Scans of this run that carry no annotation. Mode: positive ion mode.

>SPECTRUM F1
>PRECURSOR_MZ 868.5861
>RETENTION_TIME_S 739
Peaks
265.2497 = 75
309.2799 = 1000
310.2810 = 163
751.5184 = 68
810.6019 = 157
811.5934 = 118
846.8827 = 58
847.2216 = 137
847.5529 = 81
866.6669 = 636

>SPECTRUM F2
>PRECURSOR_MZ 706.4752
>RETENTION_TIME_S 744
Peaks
389.2567 = 69
438.2928 = 67
496.8346 = 55
706.4804 = 1000

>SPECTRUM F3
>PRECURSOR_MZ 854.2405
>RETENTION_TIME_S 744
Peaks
121.1001 = 96
265.2542 = 126
309.2789 = 1000
310.2785 = 240
784.5703 = 60
832.5466 = 103
832.8792 = 58
850.6733 = 92
851.5421 = 84
854.2479 = 68

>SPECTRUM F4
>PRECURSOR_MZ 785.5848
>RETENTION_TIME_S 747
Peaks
146.9801 = 27
184.0729 = 1000
185.0765 = 42
785.5884 = 106

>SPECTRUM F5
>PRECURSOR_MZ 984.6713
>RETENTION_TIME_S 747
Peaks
265.2563 = 80
307.2646 = 77
309.2779 = 299
310.2845 = 83
855.5623 = 87
929.2749 = 58
929.6095 = 55
981.1697 = 69
982.1818 = 67
984.6685 = 1000

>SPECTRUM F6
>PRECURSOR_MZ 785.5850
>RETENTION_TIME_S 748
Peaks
146.9811 = 24
184.0727 = 1000
185.0753 = 32
785.5883 = 102

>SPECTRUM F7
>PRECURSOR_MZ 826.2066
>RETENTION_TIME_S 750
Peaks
133.0852 = 55
184.0726 = 84
249.1116 = 70
309.2785 = 527
310.2823 = 130
822.6337 = 52
823.4960 = 82
823.5991 = 421
824.6102 = 290
826.2115 = 1000

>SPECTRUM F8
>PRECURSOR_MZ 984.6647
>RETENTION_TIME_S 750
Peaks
307.2616 = 153
309.2803 = 316
310.2835 = 97
810.5944 = 47
841.2065 = 44
855.5632 = 42
885.5881 = 60
982.1961 = 64
982.6896 = 73
984.6700 = 1000

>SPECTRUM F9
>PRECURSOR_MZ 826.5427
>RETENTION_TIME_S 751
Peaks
184.0738 = 57
249.1086 = 212
283.2642 = 73
309.2785 = 368
310.2795 = 61
567.3595 = 109
823.6035 = 983
823.8854 = 60
824.6065 = 630
826.5429 = 1000

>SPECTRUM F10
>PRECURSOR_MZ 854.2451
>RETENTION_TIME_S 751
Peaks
247.2497 = 84
309.2798 = 1000
310.2846 = 187
784.5829 = 100
832.2141 = 96
832.5526 = 117
833.5504 = 68
850.6419 = 87
851.6795 = 97
852.6443 = 78

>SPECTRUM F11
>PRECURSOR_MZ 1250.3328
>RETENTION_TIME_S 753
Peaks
133.0847 = 30
309.2785 = 542
310.2826 = 111
353.2999 = 30
1215.3076 = 40
1215.8224 = 30
1247.3550 = 30
1247.8417 = 28
1248.3549 = 37
1250.3354 = 1000

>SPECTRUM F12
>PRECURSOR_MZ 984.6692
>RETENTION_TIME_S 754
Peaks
307.2618 = 93
309.2776 = 278
310.2841 = 49
856.2390 = 45
885.2494 = 40
885.5765 = 42
981.1577 = 39
982.1747 = 61
982.6931 = 50
984.6708 = 1000

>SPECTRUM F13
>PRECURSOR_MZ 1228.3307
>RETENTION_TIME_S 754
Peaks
265.2526 = 28
309.2790 = 614
310.2812 = 156
311.2839 = 31
1224.3000 = 29
1224.8400 = 33
1225.3365 = 43
1225.8396 = 38
1226.3481 = 45
1228.3234 = 1000

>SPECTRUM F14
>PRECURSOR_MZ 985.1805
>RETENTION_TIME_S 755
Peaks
307.2643 = 63
309.2761 = 252
310.2842 = 80
981.6723 = 37
983.2098 = 43
985.1716 = 1000

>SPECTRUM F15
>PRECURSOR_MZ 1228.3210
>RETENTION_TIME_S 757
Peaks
133.0861 = 19
309.2782 = 464
310.2830 = 135
1193.2976 = 20
1193.8026 = 19
1224.8214 = 30
1225.3260 = 28
1225.8411 = 37
1226.3435 = 31
1228.3207 = 1000

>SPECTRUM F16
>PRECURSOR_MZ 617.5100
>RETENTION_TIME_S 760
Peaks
539.9983 = 553
558.0186 = 256
615.5837 = 201
617.5103 = 1000

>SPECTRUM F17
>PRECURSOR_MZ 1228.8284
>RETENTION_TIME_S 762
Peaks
133.0832 = 31
283.2590 = 24
309.2798 = 576
310.2824 = 132
1193.8123 = 30
1225.3430 = 60
1225.8391 = 45
1226.3513 = 57
1226.8575 = 28
1228.8219 = 1000

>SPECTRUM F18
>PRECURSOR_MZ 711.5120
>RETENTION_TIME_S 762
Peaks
90.9772 = 74
643.4543 = 84
643.5270 = 1000
644.5267 = 525
645.5291 = 107

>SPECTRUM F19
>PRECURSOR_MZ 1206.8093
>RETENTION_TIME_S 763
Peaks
283.2609 = 53
309.2804 = 596
310.2833 = 165
1170.7720 = 31
1202.8047 = 41
1203.3223 = 68
1203.8197 = 67
1204.3153 = 40
1204.8292 = 42
1206.8125 = 1000

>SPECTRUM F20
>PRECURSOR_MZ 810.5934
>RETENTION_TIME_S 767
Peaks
86.0950 = 56
146.9817 = 1000
184.0745 = 95
605.5514 = 257
606.5543 = 146
627.5293 = 444
628.5301 = 222
751.5223 = 623
752.5265 = 322
810.5950 = 988

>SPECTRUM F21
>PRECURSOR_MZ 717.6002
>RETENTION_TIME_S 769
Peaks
155.1444 = 55
184.0750 = 59
439.3800 = 105
467.3997 = 64
523.4733 = 108
717.5967 = 1000

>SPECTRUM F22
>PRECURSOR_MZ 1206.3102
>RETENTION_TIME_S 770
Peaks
133.0849 = 18
283.2648 = 23
309.2780 = 432
310.2782 = 80
1171.2659 = 25
1202.3018 = 24
1203.3092 = 35
1203.8438 = 40
1204.3481 = 37
1206.3079 = 1000

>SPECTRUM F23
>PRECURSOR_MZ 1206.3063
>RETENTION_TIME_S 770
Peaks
309.2781 = 480
310.2825 = 77
613.4249 = 17
1170.7892 = 23
1202.8088 = 20
1203.3113 = 33
1203.8221 = 22
1204.3240 = 23
1204.8020 = 22
1206.3097 = 1000

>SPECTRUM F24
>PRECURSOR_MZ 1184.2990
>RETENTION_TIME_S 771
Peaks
283.2626 = 48
309.2791 = 482
310.2780 = 102
1149.2863 = 24
1180.2908 = 55
1180.7886 = 48
1181.3022 = 45
1181.8003 = 31
1182.3173 = 54
1184.2971 = 1000

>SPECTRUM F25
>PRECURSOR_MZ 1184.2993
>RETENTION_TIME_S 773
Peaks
133.0876 = 50
283.2654 = 30
309.2785 = 488
310.2814 = 94
311.2842 = 34
1180.2866 = 44
1180.7795 = 43
1181.3029 = 38
1181.8112 = 43
1184.2950 = 1000

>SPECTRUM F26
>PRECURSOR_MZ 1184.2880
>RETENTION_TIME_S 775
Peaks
265.2521 = 23
309.2785 = 440
310.2804 = 120
1180.3088 = 36
1180.7957 = 45
1181.3002 = 43
1181.8136 = 39
1182.3196 = 38
1182.7870 = 47
1184.2950 = 1000

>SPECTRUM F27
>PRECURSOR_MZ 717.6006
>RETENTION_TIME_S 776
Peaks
184.0766 = 76
439.3797 = 102
461.3582 = 52
489.3950 = 44
545.4549 = 49
551.5086 = 39
717.5986 = 1000

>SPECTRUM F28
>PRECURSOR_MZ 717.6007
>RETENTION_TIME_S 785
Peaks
184.0723 = 116
411.3422 = 49
433.3307 = 71
439.3796 = 101
440.3789 = 38
461.3608 = 91
579.5364 = 62
580.5372 = 74
601.5211 = 34
717.5992 = 1000

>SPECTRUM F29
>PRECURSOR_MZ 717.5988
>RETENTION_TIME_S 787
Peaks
184.0740 = 350
411.3407 = 57
433.3258 = 58
434.3374 = 37
439.3792 = 78
461.3624 = 71
577.5209 = 64
579.5342 = 102
601.4870 = 37
717.6002 = 1000

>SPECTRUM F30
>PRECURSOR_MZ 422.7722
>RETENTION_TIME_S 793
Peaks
86.0943 = 374
125.0005 = 760
143.0015 = 335
157.0169 = 357
163.0153 = 1000
174.9897 = 818
184.0719 = 886
189.0057 = 617
203.0193 = 483
354.1946 = 427

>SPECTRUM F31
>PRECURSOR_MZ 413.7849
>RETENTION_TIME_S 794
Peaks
86.0973 = 106
124.9995 = 113
163.0151 = 201
184.0751 = 113
321.2102 = 163
339.2205 = 1000
340.2247 = 239
341.2342 = 196
357.2304 = 435
359.2474 = 282

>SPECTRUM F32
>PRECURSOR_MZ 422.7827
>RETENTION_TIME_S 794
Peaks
86.0964 = 347
124.9991 = 516
163.0161 = 1000
174.9914 = 255
184.0739 = 504
189.0058 = 381
333.1534 = 274
335.1690 = 439
355.1925 = 914
356.1982 = 260

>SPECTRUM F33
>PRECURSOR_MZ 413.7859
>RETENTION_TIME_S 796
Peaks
124.9994 = 119
163.0162 = 153
321.2118 = 131
339.2205 = 1000
340.2244 = 236
341.2326 = 174
357.2325 = 361
358.2347 = 104
359.2466 = 197
360.2523 = 84

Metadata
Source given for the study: food metagenome
MS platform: maXis
This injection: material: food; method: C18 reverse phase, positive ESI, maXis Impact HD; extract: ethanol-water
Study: GFOP - Food - Plate1-26;28
MassIVE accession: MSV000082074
